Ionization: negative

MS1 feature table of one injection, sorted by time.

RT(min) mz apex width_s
12.45 114.934 7.1e0 9
12.46 142.883 1.2e1 11
12.46 178.846 1.0e1 11
12.46 202.892 8.1e0 8
12.48 118.927 1.4e1 9
12.48 169.876 1.1e1 7
12.48 180.846 9.1e0 7
12.48 190.891 7.1e0 14
12.48 104.929 6.1e0 13
12.53 487.299 6.1e0 11
12.55 164.895 2.0e1 20
12.55 148.897 7.1e0 7
12.55 297.248 6.1e0 15
12.55 381.234 3.0e0 7
12.57 174.864 1.8e1 8
12.57 137.008 1.2e1 22
12.57 144.926 1.0e1 15
12.57 311.164 8.1e0 7
12.57 340.855 8.1e0 6
12.57 244.865 5.1e0 9
12.57 429.807 4.8e0 6
12.58 112.985 1.4e1 46
12.58 143.899 1.0e1 11
12.58 192.886 5.1e0 15
12.60 156.895 2.2e1 23
12.60 199.854 9.1e0 10
12.62 101.966 8.0e0 14
12.63 102.966 5.0e0 11
12.65 117.925 1.3e1 7
12.65 125.931 7.1e0 10
12.67 146.931 8.0e0 9
12.69 158.896 1.3e1 8
12.69 187.885 5.1e0 7
12.69 1205.254 3.0e0 6
12.74 114.936 9.1e0 18
12.74 101.969 7.1e0 6
12.74 154.944 6.1e0 11
12.75 161.893 2.0e1 11
12.75 146.899 1.9e1 18
12.75 102.939 1.4e1 9
12.79 164.897 1.9e1 24
12.79 190.884 7.6e0 7
12.79 302.781 6.1e0 10
12.80 264.822 6.1e0 10
12.82 145.901 8.9e0 12
12.84 118.928 1.5e1 14
12.84 140.900 1.1e1 16
12.89 143.899 1.0e1 8
12.91 102.934 1.2e1 10
12.94 259.820 1.1e1 6
12.94 299.257 9.1e0 6
12.94 637.169 5.1e0 9
12.96 156.898 1.9e1 7
12.96 158.894 1.4e1 11
12.97 167.974 6.1e0 14
12.97 163.888 5.3e0 7
12.97 127.929 3.0e0 8
12.99 311.166 2.5e1 15
12.99 164.893 2.4e1 22
12.99 270.864 9.1e0 9
13.01 161.896 1.3e1 10
13.01 114.935 6.6e0 6
13.03 118.928 1.5e1 13
13.04 198.895 1.0e1 10
13.04 146.933 1.0e1 17
13.04 713.165 6.1e0 8
13.06 145.896 9.1e0 6
13.08 137.009 9.1e0 15
13.11 160.893 2.0e1 15
13.11 101.968 9.1e0 24
13.11 236.829 4.1e0 7
13.13 176.849 8.1e0 10
13.13 167.974 6.1e0 14
13.14 713.178 9.1e0 14
13.14 104.931 5.1e0 7
13.20 167.878 6.1e0 5
13.20 190.889 5.1e0 8
13.21 202.888 7.1e0 7
13.23 119.930 4.1e0 10
13.25 176.854 1.3e1 6
13.25 178.844 1.2e1 22
13.25 199.853 7.6e0 7
13.26 160.891 2.3e1 9
13.26 518.967 2.2e1 10
13.26 669.266 6.1e0 8
13.28 160.892 2.3e1 40
13.30 143.897 1.0e1 19
13.31 309.178 1.3e1 7
13.31 256.823 5.1e0 10
13.31 183.012 3.0e0 6
13.33 118.927 1.1e1 7
13.33 167.882 7.1e0 11
13.33 158.941 3.0e0 9
13.35 311.173 1.7e1 11
13.37 101.933 8.1e0 8
13.38 158.894 1.8e1 22
13.38 161.892 1.7e1 21
13.38 142.884 1.5e1 22
13.38 145.897 1.1e1 10
13.38 293.181 5.1e0 15
